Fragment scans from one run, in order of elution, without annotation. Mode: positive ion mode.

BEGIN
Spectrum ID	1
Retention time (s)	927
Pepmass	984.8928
m/z,rel_int
86.0961,674
182.0811,426
297.1075,757
425.1662,822
460.2189,494
575.2468,448
630.8678,605
687.4088,467
756.3201,999
772.4627,465
END

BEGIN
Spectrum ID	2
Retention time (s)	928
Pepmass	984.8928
m/z,rel_int
86.0964,148
297.1084,155
407.1563,98
425.1674,150
460.2188,93
575.2451,92
630.8684,116
687.4092,85
756.3198,194
984.8932,999
END

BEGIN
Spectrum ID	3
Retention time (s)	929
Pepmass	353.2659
m/z,rel_int
81.0698,53
84.0805,316
102.0913,292
353.2658,999
END

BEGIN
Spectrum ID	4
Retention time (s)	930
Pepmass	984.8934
m/z,rel_int
86.0964,717
297.1083,914
407.1557,426
425.1662,709
460.2190,537
575.2472,481
595.3488,446
630.8682,559
687.4084,440
756.3196,999
END

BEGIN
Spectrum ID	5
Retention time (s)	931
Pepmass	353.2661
m/z,rel_int
81.0697,50
84.0806,429
95.0853,61
102.0913,257
353.2664,999
END

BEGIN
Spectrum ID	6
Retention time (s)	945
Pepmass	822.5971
m/z,rel_int
86.0965,207
146.9815,999
617.5508,91
639.5322,87
822.5975,804
END

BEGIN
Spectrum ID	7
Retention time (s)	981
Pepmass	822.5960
m/z,rel_int
86.0960,154
146.9815,999
279.2676,34
617.5507,87
639.5312,83
822.5958,794
END

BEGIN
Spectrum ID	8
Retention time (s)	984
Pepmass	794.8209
m/z,rel_int
86.0960,276
187.1076,999
355.2347,65
439.7380,44
744.4540,78
794.8190,204
END

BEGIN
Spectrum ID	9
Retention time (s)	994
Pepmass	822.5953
m/z,rel_int
86.0961,180
146.9814,999
617.5495,93
639.5317,92
822.5960,839
END

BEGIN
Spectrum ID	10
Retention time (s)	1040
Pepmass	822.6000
m/z,rel_int
72.0802,34
86.0961,161
146.9814,999
617.5471,74
639.5320,84
822.5961,826
END

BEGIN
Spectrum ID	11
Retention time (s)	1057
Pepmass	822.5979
m/z,rel_int
86.0964,172
146.9816,999
279.2680,32
617.5502,94
639.5315,101
822.5962,777
END

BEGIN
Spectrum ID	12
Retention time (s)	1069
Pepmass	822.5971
m/z,rel_int
86.0965,168
146.9816,999
279.2684,31
617.5488,87
639.5323,94
822.5971,877
END

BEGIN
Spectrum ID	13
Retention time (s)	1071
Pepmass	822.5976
m/z,rel_int
72.0808,46
86.0963,200
109.1000,37
146.9818,999
617.5477,85
639.5328,103
822.5965,895
END

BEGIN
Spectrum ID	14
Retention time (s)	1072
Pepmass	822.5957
m/z,rel_int
86.0962,202
146.9814,999
279.2681,39
617.5513,90
639.5322,90
822.5963,865
END

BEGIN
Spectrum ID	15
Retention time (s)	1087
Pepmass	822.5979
m/z,rel_int
72.0808,33
86.0960,234
146.9816,999
822.5964,810
END

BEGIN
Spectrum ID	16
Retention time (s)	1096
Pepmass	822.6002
m/z,rel_int
72.0807,34
86.0961,253
146.9816,999
279.2700,39
617.5494,92
639.5319,88
822.5976,868
END

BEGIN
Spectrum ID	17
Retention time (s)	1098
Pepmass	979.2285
m/z,rel_int
86.0959,126
136.0750,54
182.0809,83
297.1080,114
332.1593,57
425.1654,110
460.2183,59
622.8698,74
756.3189,124
979.2262,999
END

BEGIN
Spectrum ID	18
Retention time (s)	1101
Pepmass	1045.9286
m/z,rel_int
86.0962,307
219.1338,999
575.2445,259
622.8680,283
764.4640,426
821.0004,342
913.5632,252
956.4340,411
973.2214,281
1006.9056,559
END

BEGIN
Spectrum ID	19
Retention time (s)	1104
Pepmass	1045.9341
m/z,rel_int
86.0963,90
219.1335,215
575.2460,63
764.4629,69
821.5065,66
913.0679,55
956.4370,88
973.2229,58
1006.9070,141
1045.9335,999
END

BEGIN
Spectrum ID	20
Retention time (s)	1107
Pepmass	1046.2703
m/z,rel_int
86.0962,309
136.0756,311
219.1335,999
575.2480,272
622.8692,380
679.4114,295
764.4645,349
821.0073,312
956.4355,421
1006.9045,629
END

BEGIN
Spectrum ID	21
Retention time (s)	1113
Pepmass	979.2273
m/z,rel_int
86.0960,95
136.0752,55
182.0801,64
284.1970,59
297.1086,120
425.1662,86
622.8658,69
679.4075,61
756.3179,148
979.2258,999
END

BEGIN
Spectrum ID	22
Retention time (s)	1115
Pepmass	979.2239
m/z,rel_int
86.0957,110
182.0800,76
297.1064,117
425.1656,105
460.2173,67
587.3513,58
622.8681,75
756.3184,139
764.4624,79
979.2256,999
END

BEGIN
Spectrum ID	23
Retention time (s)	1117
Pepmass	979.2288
m/z,rel_int
86.0963,130
136.0760,55
182.0809,82
297.1071,119
425.1654,91
623.3703,67
756.3179,128
764.4622,65
821.5094,64
979.2255,999
END

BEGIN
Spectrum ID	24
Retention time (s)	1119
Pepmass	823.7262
m/z,rel_int
146.9816,999
403.2347,98
639.5330,297
763.5259,269
END

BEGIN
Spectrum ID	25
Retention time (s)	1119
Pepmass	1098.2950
m/z,rel_int
86.0961,994
284.1962,410
376.2219,411
587.3512,373
622.8668,494
679.9112,348
764.4600,290
1034.1390,497
1090.6812,999
END

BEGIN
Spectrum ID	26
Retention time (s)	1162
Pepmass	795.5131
m/z,rel_int
86.0958,45
184.0729,999
795.5146,135
END

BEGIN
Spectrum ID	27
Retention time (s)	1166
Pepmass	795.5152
m/z,rel_int
86.0962,33
184.0731,999
795.5164,146
END

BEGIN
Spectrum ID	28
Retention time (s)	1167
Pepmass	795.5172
m/z,rel_int
86.0962,38
184.0732,999
795.5160,115
END

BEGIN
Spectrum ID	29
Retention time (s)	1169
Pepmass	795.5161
m/z,rel_int
86.0960,38
184.0730,999
795.5153,130
END

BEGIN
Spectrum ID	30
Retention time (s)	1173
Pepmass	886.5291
m/z,rel_int
86.0963,173
147.0765,301
310.1400,212
332.1620,104
478.2302,409
587.3487,69
622.8743,55
764.4628,53
837.8396,60
886.5317,999
END

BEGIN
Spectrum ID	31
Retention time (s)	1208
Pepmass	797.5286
m/z,rel_int
86.0959,33
184.0727,999
795.5138,40
797.5312,188
END

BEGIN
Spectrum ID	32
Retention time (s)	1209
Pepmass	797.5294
m/z,rel_int
86.0960,32
184.0729,999
795.5148,52
797.5312,238
END

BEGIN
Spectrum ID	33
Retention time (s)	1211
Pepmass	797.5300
m/z,rel_int
86.0960,31
184.0730,999
795.5159,54
797.5327,198
END

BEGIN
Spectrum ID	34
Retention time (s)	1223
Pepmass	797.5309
m/z,rel_int
86.0962,30
184.0732,999
795.5132,50
797.5314,241
END

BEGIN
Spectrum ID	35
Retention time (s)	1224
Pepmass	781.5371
m/z,rel_int
86.0955,43
184.0733,999
781.5362,986
END

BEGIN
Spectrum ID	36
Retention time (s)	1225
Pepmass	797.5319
m/z,rel_int
86.0959,34
184.0731,999
795.5187,52
797.5334,260
END

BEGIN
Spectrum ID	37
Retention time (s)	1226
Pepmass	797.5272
m/z,rel_int
86.0964,36
184.0730,999
795.5161,58
797.5316,261
END

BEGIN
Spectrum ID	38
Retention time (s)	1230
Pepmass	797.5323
m/z,rel_int
86.0960,38
184.0727,999
795.5143,66
797.5292,183
END

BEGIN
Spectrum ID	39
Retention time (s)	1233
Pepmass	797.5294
m/z,rel_int
86.0961,32
184.0730,999
795.5153,135
797.5302,236
END

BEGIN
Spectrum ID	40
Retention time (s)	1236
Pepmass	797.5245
m/z,rel_int
184.0729,999
795.5162,159
797.5281,203
END

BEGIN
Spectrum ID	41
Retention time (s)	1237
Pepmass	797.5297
m/z,rel_int
86.0961,35
184.0728,999
795.5162,149
797.5281,206
END

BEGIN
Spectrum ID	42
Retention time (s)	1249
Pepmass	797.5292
m/z,rel_int
184.0728,999
795.5153,121
797.5291,249
END

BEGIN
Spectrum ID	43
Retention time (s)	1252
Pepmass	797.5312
m/z,rel_int
184.0730,999
795.5152,149
797.5314,285
END

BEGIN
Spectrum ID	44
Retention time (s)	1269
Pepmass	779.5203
m/z,rel_int
81.0697,25
197.0811,122
779.5219,999
END

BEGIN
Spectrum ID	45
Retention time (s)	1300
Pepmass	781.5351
m/z,rel_int
184.0729,125
437.2310,52
779.5183,128
781.5358,999
END

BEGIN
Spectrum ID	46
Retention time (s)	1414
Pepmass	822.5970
m/z,rel_int
86.0960,230
146.9814,999
204.0415,35
617.5518,64
639.5325,65
822.5980,540
END

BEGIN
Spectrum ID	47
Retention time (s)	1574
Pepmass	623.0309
m/z,rel_int
125.9915,175
274.9336,147
289.9435,270
291.9389,171
331.9553,450
351.9590,296
393.9721,681
413.9766,425
455.9875,362
540.0075,999
END

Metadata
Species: Pleionea
Acquired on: impact II
This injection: strain: Cn-H1-48; extract: Wet; medium: agar
Title: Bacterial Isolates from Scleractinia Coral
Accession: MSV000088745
